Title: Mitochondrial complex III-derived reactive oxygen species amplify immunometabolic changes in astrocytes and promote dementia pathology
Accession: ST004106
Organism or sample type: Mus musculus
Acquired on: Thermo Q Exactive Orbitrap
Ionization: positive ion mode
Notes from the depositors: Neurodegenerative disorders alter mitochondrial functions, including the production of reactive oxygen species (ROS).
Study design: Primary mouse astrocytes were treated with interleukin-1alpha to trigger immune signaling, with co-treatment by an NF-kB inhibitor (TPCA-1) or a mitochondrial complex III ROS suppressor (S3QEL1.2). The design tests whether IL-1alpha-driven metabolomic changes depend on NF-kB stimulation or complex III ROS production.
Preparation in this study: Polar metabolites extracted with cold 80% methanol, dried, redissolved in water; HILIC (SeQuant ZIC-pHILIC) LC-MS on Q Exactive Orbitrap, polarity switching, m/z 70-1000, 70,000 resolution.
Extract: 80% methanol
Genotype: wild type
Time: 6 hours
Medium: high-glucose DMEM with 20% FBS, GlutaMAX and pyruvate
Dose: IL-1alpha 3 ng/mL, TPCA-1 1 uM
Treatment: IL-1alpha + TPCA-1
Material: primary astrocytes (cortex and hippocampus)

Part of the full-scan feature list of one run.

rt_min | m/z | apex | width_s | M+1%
8.12 | 131.089 | 3.4e4 | 27 | -
8.15 | 334.071 | 4.8e4 | 10 | -
8.15 | 394.080 | 3.2e4 | 7 | -
8.17 | 118.081 | 2.0e5 | 7 | -
8.17 | 320.035 | 4.5e4 | 19 | -
8.17 | 343.083 | 3.7e4 | 25 | -
8.17 | 386.064 | 3.5e4 | 9 | -
8.17 | 342.017 | 3.2e4 | 12 | -
8.19 | 301.040 | 7.1e4 | 20 | -
8.19 | 162.112 | 3.4e4 | 17 | -
8.21 | 304.061 | 1.7e5 | 25 | -
8.21 | 421.127 | 9.1e4 | 15 | 40
8.21 | 158.081 | 8.7e4 | 20 | -
8.21 | 366.099 | 5.9e4 | 20 | -
8.21 | 118.073 | 3.5e4 | 17 | -
8.21 | 368.078 | 3.2e4 | 15 | -
8.23 | 222.059 | 2.4e5 | 19 | -
8.23 | 361.119 | 1.7e5 | 14 | 22
8.23 | 322.109 | 9.6e4 | 20 | 35
8.23 | 282.079 | 5.2e4 | 22 | -
8.23 | 244.129 | 4.8e4 | 15 | -
8.23 | 320.085 | 4.8e4 | 19 | -
8.23 | 535.243 | 4.7e4 | 11 | 52
8.23 | 423.106 | 4.5e4 | 16 | -
8.23 | 280.099 | 4.3e4 | 24 | -
8.23 | 224.056 | 4.2e4 | 20 | -
8.23 | 341.104 | 4.0e4 | 17 | -
8.23 | 379.117 | 3.9e4 | 10 | -
8.23 | 560.188 | 3.8e4 | 7 | -
8.23 | 420.143 | 3.6e4 | 16 | -
8.25 | 119.016 | 1.5e5 | 11 | -
8.25 | 418.176 | 1.4e5 | 11 | 30
8.25 | 244.078 | 1.1e5 | 19 | -
8.25 | 116.064 | 5.6e4 | 15 | -
8.25 | 375.145 | 5.3e4 | 14 | -
8.25 | 630.340 | 4.8e4 | 5 | -
8.25 | 396.182 | 4.8e4 | 7 | -
8.25 | 270.148 | 4.8e4 | 25 | -
8.25 | 399.074 | 4.4e4 | 12 | -
8.25 | 185.165 | 4.3e4 | 59 | -
